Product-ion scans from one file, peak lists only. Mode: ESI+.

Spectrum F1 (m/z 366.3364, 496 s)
peak_mz & Rel. Int. \\
366.336 & 999 \\

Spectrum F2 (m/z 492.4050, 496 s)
peak_mz & Rel. Int. \\
440.375 & 451 \\
441.373 & 881 \\
442.376 & 293 \\
492.405 & 999 \\

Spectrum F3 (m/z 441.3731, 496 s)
peak_mz & Rel. Int. \\
69.070 & 577 \\
81.070 & 999 \\
93.070 & 452 \\
95.085 & 718 \\
107.085 & 470 \\
109.101 & 546 \\
441.376 & 703 \\

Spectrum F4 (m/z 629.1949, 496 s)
peak_mz & Rel. Int. \\
628.194 & 999 \\
629.195 & 541 \\

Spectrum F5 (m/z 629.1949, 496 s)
peak_mz & Rel. Int. \\
69.944 & 789 \\
73.047 & 428 \\
223.064 & 409 \\
224.064 & 205 \\
285.009 & 198 \\
355.069 & 495 \\
356.070 & 665 \\
371.101 & 655 \\
372.102 & 999 \\
446.121 & 263 \\
610.480 & 286 \\

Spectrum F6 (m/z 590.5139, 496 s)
peak_mz & Rel. Int. \\
572.503 & 999 \\
590.520 & 299 \\

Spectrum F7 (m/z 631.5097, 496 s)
peak_mz & Rel. Int. \\
628.491 & 290 \\
629.494 & 110 \\
631.510 & 999 \\

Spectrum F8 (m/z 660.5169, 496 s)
peak_mz & Rel. Int. \\
73.392 & 43 \\
660.515 & 999 \\

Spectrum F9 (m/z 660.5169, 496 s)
peak_mz & Rel. Int. \\
73.392 & 35 \\
660.509 & 999 \\

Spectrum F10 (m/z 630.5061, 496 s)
peak_mz & Rel. Int. \\
70.057 & 48 \\
72.081 & 45 \\
73.047 & 5 \\
630.506 & 999 \\

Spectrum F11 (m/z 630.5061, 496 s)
peak_mz & Rel. Int. \\
70.057 & 44 \\
72.081 & 55 \\
630.505 & 999 \\

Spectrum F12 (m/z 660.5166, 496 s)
peak_mz & Rel. Int. \\
73.392 & 44 \\
660.515 & 999 \\

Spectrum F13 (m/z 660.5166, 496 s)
peak_mz & Rel. Int. \\
73.391 & 37 \\
660.510 & 999 \\

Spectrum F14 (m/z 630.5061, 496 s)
peak_mz & Rel. Int. \\
70.057 & 47 \\
72.081 & 7 \\
612.499 & 17 \\
630.506 & 999 \\

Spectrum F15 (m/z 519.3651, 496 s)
peak_mz & Rel. Int. \\
57.707 & 49 \\
519.363 & 999 \\

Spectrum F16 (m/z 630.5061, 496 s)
peak_mz & Rel. Int. \\
481.366 & 84 \\
482.368 & 23 \\
588.499 & 200 \\
589.502 & 84 \\
590.514 & 239 \\
591.517 & 84 \\
592.520 & 17 \\
606.509 & 231 \\
607.512 & 95 \\
608.516 & 25 \\
622.444 & 167 \\
623.448 & 61 \\
628.491 & 999 \\
630.506 & 857 \\

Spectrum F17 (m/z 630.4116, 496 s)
peak_mz & Rel. Int. \\
481.366 & 84 \\
482.368 & 23 \\
628.491 & 999 \\
630.412 & 67 \\

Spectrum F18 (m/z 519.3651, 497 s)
peak_mz & Rel. Int. \\
57.708 & 50 \\
519.363 & 999 \\

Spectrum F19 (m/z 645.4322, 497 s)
peak_mz & Rel. Int. \\
86.097 & 245 \\
146.982 & 894 \\
440.382 & 215 \\
462.362 & 452 \\
463.360 & 198 \\
586.355 & 999 \\
627.478 & 824 \\

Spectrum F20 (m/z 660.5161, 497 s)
peak_mz & Rel. Int. \\
73.392 & 42 \\
660.514 & 999 \\

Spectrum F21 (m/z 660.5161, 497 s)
peak_mz & Rel. Int. \\
660.508 & 999 \\

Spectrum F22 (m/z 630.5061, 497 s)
peak_mz & Rel. Int. \\
70.057 & 48 \\
72.081 & 6 \\
612.497 & 16 \\
630.506 & 999 \\

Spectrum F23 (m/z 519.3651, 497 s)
peak_mz & Rel. Int. \\
57.707 & 51 \\
519.362 & 999 \\

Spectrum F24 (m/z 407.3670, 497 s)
peak_mz & Rel. Int. \\
69.070 & 356 \\
81.070 & 500 \\
95.085 & 442 \\
109.101 & 357 \\
407.370 & 999 \\

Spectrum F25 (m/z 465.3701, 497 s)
peak_mz & Rel. Int. \\
465.370 & 999 \\

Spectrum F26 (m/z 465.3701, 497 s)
peak_mz & Rel. Int. \\
51.708 & 49 \\
465.370 & 999 \\

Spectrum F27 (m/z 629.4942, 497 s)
peak_mz & Rel. Int. \\
590.514 & 629 \\
591.517 & 273 \\
592.521 & 52 \\
606.509 & 999 \\
607.512 & 421 \\
608.516 & 74 \\
629.494 & 247 \\

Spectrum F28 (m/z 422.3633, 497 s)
peak_mz & Rel. Int. \\
422.363 & 999 \\

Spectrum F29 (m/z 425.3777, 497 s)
peak_mz & Rel. Int. \\
425.378 & 999 \\

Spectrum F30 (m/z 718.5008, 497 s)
peak_mz & Rel. Int. \\
425.378 & 163 \\
426.381 & 54 \\
465.370 & 90 \\
481.366 & 84 \\
606.509 & 231 \\
607.512 & 95 \\
622.444 & 167 \\
623.448 & 61 \\
628.491 & 999 \\
629.494 & 416 \\
644.429 & 149 \\
645.433 & 53 \\
660.517 & 138 \\
661.519 & 56 \\

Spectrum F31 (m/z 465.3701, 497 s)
peak_mz & Rel. Int. \\
51.708 & 49 \\
465.370 & 999 \\

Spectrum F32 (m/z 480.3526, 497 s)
peak_mz & Rel. Int. \\
53.373 & 49 \\
480.353 & 999 \\

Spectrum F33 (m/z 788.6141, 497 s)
peak_mz & Rel. Int. \\
788.614 & 999 \\

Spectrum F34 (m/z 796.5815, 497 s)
peak_mz & Rel. Int. \\
796.582 & 999 \\

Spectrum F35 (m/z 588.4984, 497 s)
peak_mz & Rel. Int. \\
588.498 & 999 \\

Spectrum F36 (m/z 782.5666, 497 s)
peak_mz & Rel. Int. \\
782.567 & 999 \\

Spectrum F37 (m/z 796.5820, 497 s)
peak_mz & Rel. Int. \\
88.510 & 48 \\
796.582 & 999 \\

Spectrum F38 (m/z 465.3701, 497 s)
peak_mz & Rel. Int. \\
51.708 & 49 \\
465.370 & 999 \\

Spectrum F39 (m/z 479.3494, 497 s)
peak_mz & Rel. Int. \\
53.261 & 49 \\
479.349 & 999 \\

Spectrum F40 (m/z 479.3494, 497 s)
peak_mz & Rel. Int. \\
53.261 & 47 \\
479.349 & 999 \\

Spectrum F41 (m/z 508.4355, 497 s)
peak_mz & Rel. Int. \\
470.363 & 305 \\
471.366 & 111 \\
508.436 & 999 \\

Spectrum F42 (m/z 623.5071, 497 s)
peak_mz & Rel. Int. \\
184.073 & 999 \\
185.077 & 184 \\
587.487 & 128 \\
605.497 & 473 \\

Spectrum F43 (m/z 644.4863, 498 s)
peak_mz & Rel. Int. \\
146.982 & 15 \\
585.352 & 15 \\
626.474 & 49 \\
644.488 & 999 \\

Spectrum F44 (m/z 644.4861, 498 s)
peak_mz & Rel. Int. \\
644.491 & 999 \\

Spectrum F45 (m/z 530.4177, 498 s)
peak_mz & Rel. Int. \\
479.349 & 856 \\
480.353 & 275 \\
508.436 & 297 \\
509.439 & 109 \\
530.418 & 999 \\

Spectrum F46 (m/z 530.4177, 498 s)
peak_mz & Rel. Int. \\
58.936 & 49 \\
530.418 & 999 \\

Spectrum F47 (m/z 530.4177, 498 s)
peak_mz & Rel. Int. \\
58.936 & 50 \\
74.096 & 6 \\
530.418 & 999 \\

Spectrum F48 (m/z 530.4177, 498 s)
peak_mz & Rel. Int. \\
58.936 & 49 \\
530.418 & 999 \\

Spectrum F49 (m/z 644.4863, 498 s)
peak_mz & Rel. Int. \\
71.610 & 41 \\
146.982 & 29 \\
585.352 & 31 \\
644.490 & 999 \\

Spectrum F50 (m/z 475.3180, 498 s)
peak_mz & Rel. Int. \\
475.318 & 999 \\

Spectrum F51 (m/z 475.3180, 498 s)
peak_mz & Rel. Int. \\
52.813 & 49 \\
475.318 & 999 \\

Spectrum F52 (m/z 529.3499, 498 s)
peak_mz & Rel. Int. \\
123.042 & 999 \\

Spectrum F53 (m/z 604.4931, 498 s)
peak_mz & Rel. Int. \\
604.493 & 999 \\

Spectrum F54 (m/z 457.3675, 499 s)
peak_mz & Rel. Int. \\
439.357 & 308 \\
457.367 & 999 \\

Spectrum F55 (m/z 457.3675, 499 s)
peak_mz & Rel. Int. \\
439.356 & 402 \\
457.368 & 999 \\

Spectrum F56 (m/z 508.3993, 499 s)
peak_mz & Rel. Int. \\
508.416 & 999 \\

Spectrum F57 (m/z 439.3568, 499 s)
peak_mz & Rel. Int. \\
439.357 & 999 \\

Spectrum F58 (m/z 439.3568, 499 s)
peak_mz & Rel. Int. \\
69.070 & 116 \\
81.070 & 149 \\
95.085 & 136 \\
109.101 & 205 \\
421.346 & 226 \\
439.363 & 999 \\

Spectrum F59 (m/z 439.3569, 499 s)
peak_mz & Rel. Int. \\
69.070 & 84 \\
81.070 & 102 \\
95.085 & 93 \\
107.085 & 82 \\
109.101 & 123 \\
121.101 & 85 \\
421.346 & 202 \\
439.360 & 999 \\

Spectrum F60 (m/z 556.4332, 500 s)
peak_mz & Rel. Int. \\
61.826 & 48 \\
556.433 & 999 \\
